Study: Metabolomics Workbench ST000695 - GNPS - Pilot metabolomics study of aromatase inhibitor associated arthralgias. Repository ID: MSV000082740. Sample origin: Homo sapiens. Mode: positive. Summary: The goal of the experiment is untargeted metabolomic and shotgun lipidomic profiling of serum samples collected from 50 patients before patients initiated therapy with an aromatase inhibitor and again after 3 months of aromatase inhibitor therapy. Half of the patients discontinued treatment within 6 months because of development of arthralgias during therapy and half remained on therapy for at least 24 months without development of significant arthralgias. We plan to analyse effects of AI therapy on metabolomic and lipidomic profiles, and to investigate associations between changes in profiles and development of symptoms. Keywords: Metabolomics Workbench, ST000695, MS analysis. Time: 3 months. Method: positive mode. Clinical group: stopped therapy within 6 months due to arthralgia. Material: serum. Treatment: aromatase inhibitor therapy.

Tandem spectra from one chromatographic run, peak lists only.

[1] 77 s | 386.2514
strong (>30%): 119.089 165.092 173.131 183.102 201.129 219.143 281.173 323.224 351.217 369.207
medium (5-30%): 119.097 133.058 159.079 215.143 225.113 235.097 253.105 281.185 313.121 313.134 327.079 327.259

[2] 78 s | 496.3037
strong (>30%): 100.114 184.072 185.080 186.077 397.203 478.316
medium (5-30%): 104.106 133.086 258.126

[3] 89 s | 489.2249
strong (>30%): 59.063 489.226
medium (5-30%): 249.112 472.277
weak (<5%): 105.072 119.087 133.066 134.068 141.094 195.035 211.131 250.117 250.138 309.167 310.174 369.169 411.236 415.209 416.215 418.358 472.251 487.655

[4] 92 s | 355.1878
strong (>30%): 159.116 273.180 295.162 337.252
medium (5-30%): 59.064 71.049 103.074 119.082 133.066 205.119

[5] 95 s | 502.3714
strong (>30%): 485.343 502.367
medium (5-30%): 89.063 133.085 165.090 291.232 313.271 359.205 361.282 484.277 485.301
weak (<5%): 119.090 121.061 129.052 139.071 147.080 189.160 205.161 209.109 216.077 439.321 485.272

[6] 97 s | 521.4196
strong (>30%): 184.072 503.335 521.417
medium (5-30%): 86.100 104.109 105.114 125.000 185.075 195.039 338.266 461.176 462.259 503.404 519.682
weak (<5%): 166.065

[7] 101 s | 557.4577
strong (>30%): 133.087 371.228 372.232 522.422 540.422
medium (5-30%): 89.062 134.089 177.112 178.116 221.138 283.174 499.348 504.412 527.307
weak (<5%): 184.077 222.143 265.160 327.198 354.219 498.355 526.303

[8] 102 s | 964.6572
strong (>30%): 518.321
medium (5-30%): 459.247 496.346 964.662

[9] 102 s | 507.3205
strong (>30%): 496.337 507.327
medium (5-30%): 104.109 125.002 184.077 459.253 462.213 478.325
weak (<5%): 104.113 146.983 195.035 477.790 498.345

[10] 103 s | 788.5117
strong (>30%): 788.509
medium (5-30%): 104.110 478.252 534.281 534.304 728.304 728.341
weak (<5%): 475.210 482.744 496.351 518.297

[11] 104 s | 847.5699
strong (>30%): 518.321 519.323
medium (5-30%): 459.251
weak (<5%): 460.246 847.563

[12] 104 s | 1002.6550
strong (>30%): 1002.655
medium (5-30%): 496.335 534.300 991.654 991.678
weak (<5%): 104.107 184.078 478.323 510.351 518.321 991.705 991.745 992.667 999.424

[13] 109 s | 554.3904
strong (>30%): 496.339
medium (5-30%): 184.074 478.329 554.391

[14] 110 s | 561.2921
strong (>30%): 501.176 502.239
medium (5-30%): 59.063 104.107 184.069 322.203 501.219 501.243 505.284 519.189
weak (<5%): 104.122 195.038 339.290 519.305 544.397 559.538

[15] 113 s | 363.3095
strong (>30%): 195.123 363.308
medium (5-30%): 59.063 89.061 133.088 217.017 259.042 260.989 303.192 303.218 309.229 327.239
weak (<5%): 145.100 169.033 242.984 243.117 246.191 250.061 251.040 258.106

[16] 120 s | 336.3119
strong (>30%): 151.096 319.284
medium (5-30%): 89.062 133.086
weak (<5%): 135.121 169.158

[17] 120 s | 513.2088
strong (>30%): 457.149
medium (5-30%): 184.075 232.983 250.998 319.196 461.950
weak (<5%): 148.883

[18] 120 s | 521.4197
strong (>30%): 401.192 461.213 467.391 503.420 521.423
medium (5-30%): 133.103 184.072 195.036 213.053 259.008 259.021 319.188 391.349 405.372 461.143 465.169 465.185 503.342 503.401
weak (<5%): 104.109 119.086 479.227

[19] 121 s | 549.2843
strong (>30%): 549.288
medium (5-30%): 59.064 119.088 184.074 531.377 532.274 532.293
weak (<5%): 104.108 105.109 120.088 133.063 263.131 398.217 408.315 412.189 435.170 490.225 490.252 531.257

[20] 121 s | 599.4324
strong (>30%): 319.195 599.438
medium (5-30%): 337.204
weak (<5%): 526.291

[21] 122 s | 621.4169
strong (>30%): 621.409
medium (5-30%): 341.173 341.191 522.351 561.301
weak (<5%): 59.064 104.109 162.951 184.075 322.212 427.011 465.188 466.181 561.445 576.156 604.461

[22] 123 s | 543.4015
strong (>30%): 487.161 543.400
medium (5-30%): 483.195 483.225
weak (<5%): 59.064 401.209 436.774

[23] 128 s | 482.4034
strong (>30%): 283.175 482.402
medium (5-30%): 89.061 133.086 177.112 465.377
weak (<5%): 104.109

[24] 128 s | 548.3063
strong (>30%): 119.086 531.273 548.307
medium (5-30%): 133.065 263.127 397.201 489.239
weak (<5%): 184.074 411.180

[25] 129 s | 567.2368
strong (>30%): 567.231
medium (5-30%): 59.064 466.182
weak (<5%): 184.071 195.040 213.058 214.049 259.012 373.056 465.174 526.232 531.437 550.290

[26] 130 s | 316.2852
strong (>30%): 256.267 316.286
medium (5-30%): 87.047 230.249 299.254
weak (<5%): 109.121

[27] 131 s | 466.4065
strong (>30%): 466.408
medium (5-30%): 239.149 403.356 413.338 431.347 449.363
weak (<5%): 123.116 133.090 189.162 195.123 229.201 255.229 279.207 279.230 283.179 367.334 389.343 405.359 421.345 421.372 431.078 449.215

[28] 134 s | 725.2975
strong (>30%): 195.037 725.301
medium (5-30%): 116.969 237.080

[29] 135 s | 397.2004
strong (>30%): 119.085 397.200
medium (5-30%): 133.064 149.021 150.029 175.009 197.126 231.076 262.156 277.020 295.189 296.194 314.207 315.162 333.173 335.291 352.324 356.216 380.219
weak (<5%): 158.972 183.111 263.117

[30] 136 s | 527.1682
strong (>30%): 510.186 527.169
medium (5-30%): 223.052 224.057 327.197 454.124 471.102 509.382
weak (<5%): 134.089 184.081 239.155 397.069 398.058 453.119 509.180 510.158

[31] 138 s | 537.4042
strong (>30%): 184.074 277.220 279.231 348.301 502.397 520.392 520.414 537.407
medium (5-30%): 104.110 183.142 185.080 280.230 281.049 281.237 327.978 349.313 393.172 417.154 477.170 477.280 520.266 520.437

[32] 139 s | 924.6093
strong (>30%): 377.327 394.352
medium (5-30%): 195.123 531.278 924.621
weak (<5%): 546.356 864.422

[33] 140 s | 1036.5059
strong (>30%): 531.274 548.297 1036.503
medium (5-30%): 547.258
weak (<5%): 119.087 397.194 411.174 546.353

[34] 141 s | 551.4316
strong (>30%): 295.193 313.204 534.288 551.438
medium (5-30%): 119.086 120.094 237.160 238.166 331.217 400.205 491.224
weak (<5%): 133.064 134.069 135.072 175.059 195.035 264.120 309.122 414.197

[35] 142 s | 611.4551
strong (>30%): 295.194 313.205 551.433 576.467
medium (5-30%): 279.231 280.234 331.217 355.216 404.357 558.455 569.443 594.475
weak (<5%): 491.234

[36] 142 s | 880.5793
strong (>30%): 531.272 548.299
medium (5-30%): 350.329 397.201 411.178 820.552 880.572
weak (<5%): 119.083 307.130 546.350 863.583

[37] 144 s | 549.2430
strong (>30%): 532.275
medium (5-30%): 119.086 120.089 263.126 398.203 489.220
weak (<5%): 133.064 264.130 355.282 412.184 531.273

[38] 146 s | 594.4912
strong (>30%): 559.470 577.486
medium (5-30%): 449.360 463.385 523.453 541.461 576.471
weak (<5%): 306.304 391.351 497.089

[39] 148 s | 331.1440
strong (>30%): 220.126 235.144 296.239
medium (5-30%): 91.056 149.024 186.115 211.061 233.134 235.160 237.163 237.169 240.063 251.149 273.017 313.143 314.148
weak (<5%): 206.093

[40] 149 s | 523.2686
strong (>30%): 523.266
medium (5-30%): 59.063 184.072 403.214 463.220 505.420
weak (<5%): 185.084 421.220 421.232 469.411 481.228 506.345

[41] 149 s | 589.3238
strong (>30%): 589.324
medium (5-30%): 59.063
weak (<5%): 119.085 531.264

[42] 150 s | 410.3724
strong (>30%): 149.023 393.231 410.375
medium (5-30%): 59.062 71.088 113.134 115.079 167.035 167.047 261.153 279.160
weak (<5%): 121.024

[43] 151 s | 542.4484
strong (>30%): 542.449
medium (5-30%): 89.060 133.085 177.112 327.208 328.208 329.208 525.434
weak (<5%): 59.064 90.064 134.089 135.087 178.110 179.114 285.183 327.189 483.241 489.417 507.411 507.449 525.417 525.467

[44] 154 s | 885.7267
strong (>30%): 321.210 603.463
medium (5-30%): 339.219 524.373 885.717
weak (<5%): 546.340

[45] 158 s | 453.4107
strong (>30%): 239.149 240.152 436.371
medium (5-30%): 89.061 133.086 134.089 177.112
weak (<5%): 90.064 178.114 195.121

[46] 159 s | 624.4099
strong (>30%): 562.321 624.410
medium (5-30%): 59.063 459.226 524.370 525.368 525.388 564.290 580.330 589.486
weak (<5%): 59.082 104.108 184.070 506.297 508.265 525.453 543.452 546.348 571.474 589.439 607.450 607.470

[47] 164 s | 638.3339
strong (>30%): 582.244
medium (5-30%): 337.024 393.087 525.179 526.181 581.240 621.306
weak (<5%): 338.030 394.088 470.122

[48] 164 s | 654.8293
strong (>30%): 581.240 637.301
medium (5-30%): 337.025 393.087 525.179 582.246 638.308
weak (<5%): 469.117

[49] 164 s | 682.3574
strong (>30%): 682.360
medium (5-30%): 581.238 637.303
weak (<5%): 337.023 393.086 525.183 680.169

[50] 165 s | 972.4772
strong (>30%): 637.303
medium (5-30%): 581.240 654.328 972.475

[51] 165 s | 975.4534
strong (>30%): 637.301 638.302 659.284 975.455
medium (5-30%): 581.242 582.246 639.313 654.329 655.325 660.285
weak (<5%): 640.312 966.943

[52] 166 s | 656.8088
strong (>30%): 583.246 639.309
medium (5-30%): 527.182 582.243 637.301
weak (<5%): 526.181 581.240 656.808

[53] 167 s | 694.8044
strong (>30%): 59.063 581.237 637.296 686.288 694.801
medium (5-30%): 525.158 525.178 579.529 634.468 656.276 665.281 665.305 677.386 677.425
weak (<5%): 628.231 634.426 634.448 635.473 654.344 656.302

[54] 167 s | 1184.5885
strong (>30%): 531.271 1184.592
medium (5-30%): 548.299 637.302
weak (<5%): 397.199 654.329

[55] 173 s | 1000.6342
strong (>30%): 151.097 347.316 364.342 581.244 637.307
medium (5-30%): 393.090 469.133 525.176 531.276 1000.635

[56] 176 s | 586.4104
strong (>30%): 279.234 586.416
medium (5-30%): 195.040 233.174 245.228 281.245 297.246 487.452 515.436 534.969 541.259 541.281 551.452 551.476 569.481
weak (<5%): 59.051 123.119 159.079 185.119 253.217 569.397

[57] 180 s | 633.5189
strong (>30%): 633.516
medium (5-30%): 59.063 353.196 531.250 532.266
weak (<5%): 100.115 103.087 116.978 120.090 195.034 335.183 399.214 433.140 491.204 491.220 534.282 534.292 615.431

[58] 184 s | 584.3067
strong (>30%): 539.249 584.309
medium (5-30%): 159.080 175.017 231.077 371.053 371.222 483.185
weak (<5%): 390.056 567.428

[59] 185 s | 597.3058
strong (>30%): 597.306
medium (5-30%): 59.063 537.286 562.491
weak (<5%): 195.034 279.230 281.248 317.260 319.217 319.274 419.386 450.370 455.136 526.464 544.483 561.511 579.479 580.460 580.500 595.514

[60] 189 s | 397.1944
strong (>30%): 119.081 149.025 150.025 256.962 263.126 277.027
medium (5-30%): 59.064 119.096 133.064 274.979 380.212

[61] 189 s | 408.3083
strong (>30%): 221.175 250.176
medium (5-30%): 81.020 94.026 150.086 164.102 178.122 192.141 195.026 195.122 206.153 220.167 266.172 294.171 362.299 391.351 406.285 406.299
weak (<5%): 149.018 149.025 279.161 391.342

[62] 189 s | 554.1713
strong (>30%): 266.995 355.070 371.102
medium (5-30%): 195.034 207.033 223.062 225.043 281.048 341.023 419.174 420.186
weak (<5%): 73.051

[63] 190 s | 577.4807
strong (>30%): 532.274
medium (5-30%): 119.086 120.089 264.128 398.205 531.266 559.463 577.474
weak (<5%): 263.134 397.198 559.483
